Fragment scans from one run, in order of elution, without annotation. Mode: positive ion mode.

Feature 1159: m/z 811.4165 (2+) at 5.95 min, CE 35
Peak m/z: 666.188 680.176 681.015 722.776 736.755 737.510 788.362 788.985 793.735 1165.527
Abundance: 143 514 144 134 999 196 176 102 113 208

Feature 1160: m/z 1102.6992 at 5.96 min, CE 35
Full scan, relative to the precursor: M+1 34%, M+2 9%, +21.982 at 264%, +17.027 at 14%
Peak m/z: 485.311 486.325 647.328 648.257 665.274 666.399 892.404 1044.506 1083.682 1084.734
Abundance: 203 136 307 142 999 519 137 165 181 316

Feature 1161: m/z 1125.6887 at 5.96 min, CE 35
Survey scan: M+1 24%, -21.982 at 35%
Peak m/z: 995.625 996.662 1038.703 1039.722 1066.624 1067.651 1096.546 1097.593 1106.751 1107.685
Abundance: 68 70 37 39 999 929 36 38 214 226

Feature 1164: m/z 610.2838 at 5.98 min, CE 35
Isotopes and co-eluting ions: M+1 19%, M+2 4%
Peak m/z: 195.081 365.270 368.229 397.287 398.267 436.134 448.197 449.187 577.266 578.294
Abundance: 136 110 89 847 227 134 999 231 191 69

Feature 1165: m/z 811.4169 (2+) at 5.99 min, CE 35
Peak m/z: 666.144 679.768 680.473 723.083 728.129 736.695 737.403 788.558 1165.580 1222.580
Abundance: 126 160 435 167 101 999 451 250 187 96

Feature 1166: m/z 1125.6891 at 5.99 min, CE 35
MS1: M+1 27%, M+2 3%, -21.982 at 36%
Peak m/z: 995.613 996.666 1038.705 1039.655 1066.574 1067.602 1096.587 1097.590 1106.615 1107.622
Abundance: 73 63 27 33 999 946 28 29 188 230

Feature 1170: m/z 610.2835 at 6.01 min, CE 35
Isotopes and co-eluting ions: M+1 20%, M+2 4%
Peak m/z: 195.151 365.225 368.162 397.286 398.258 436.159 448.255 449.246 577.308 578.278
Abundance: 143 115 101 909 208 162 999 270 210 77

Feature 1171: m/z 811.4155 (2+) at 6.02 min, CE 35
Peak m/z: 666.448 679.899 680.507 722.680 736.762 737.504 788.268 1164.733 1165.602 1222.594
Abundance: 141 223 489 140 999 323 186 139 142 98

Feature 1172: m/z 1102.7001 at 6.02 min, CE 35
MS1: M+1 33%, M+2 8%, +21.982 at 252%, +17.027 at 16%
Peak m/z: 485.291 486.299 647.272 648.393 665.243 666.277 892.400 1043.506 1044.500 1084.472
Abundance: 254 240 273 350 999 955 172 126 260 586

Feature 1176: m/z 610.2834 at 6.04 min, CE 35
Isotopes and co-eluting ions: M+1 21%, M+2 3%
Peak m/z: 195.108 365.247 368.197 397.286 398.304 436.138 448.247 449.215 577.216 578.283
Abundance: 137 118 96 908 179 152 999 237 196 67

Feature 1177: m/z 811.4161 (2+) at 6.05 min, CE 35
Peak m/z: 666.210 680.230 680.938 722.894 736.790 737.615 788.311 793.637 1164.553 1165.568
Abundance: 146 360 174 96 999 223 135 95 89 221

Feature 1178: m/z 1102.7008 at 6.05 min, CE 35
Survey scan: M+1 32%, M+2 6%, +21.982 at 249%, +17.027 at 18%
Peak m/z: 485.284 486.224 647.323 648.400 665.248 666.278 1043.399 1044.502 1083.584 1084.677
Abundance: 258 137 307 171 999 565 125 185 174 322

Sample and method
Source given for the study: Brassica oleracea var. capitata
Instrument: LTQ-FT (Thermo Fisher Scientific)
This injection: tissue: leaf; cultivar: Teruyoshi; organism: Brassica oleracea var. capitata
Project: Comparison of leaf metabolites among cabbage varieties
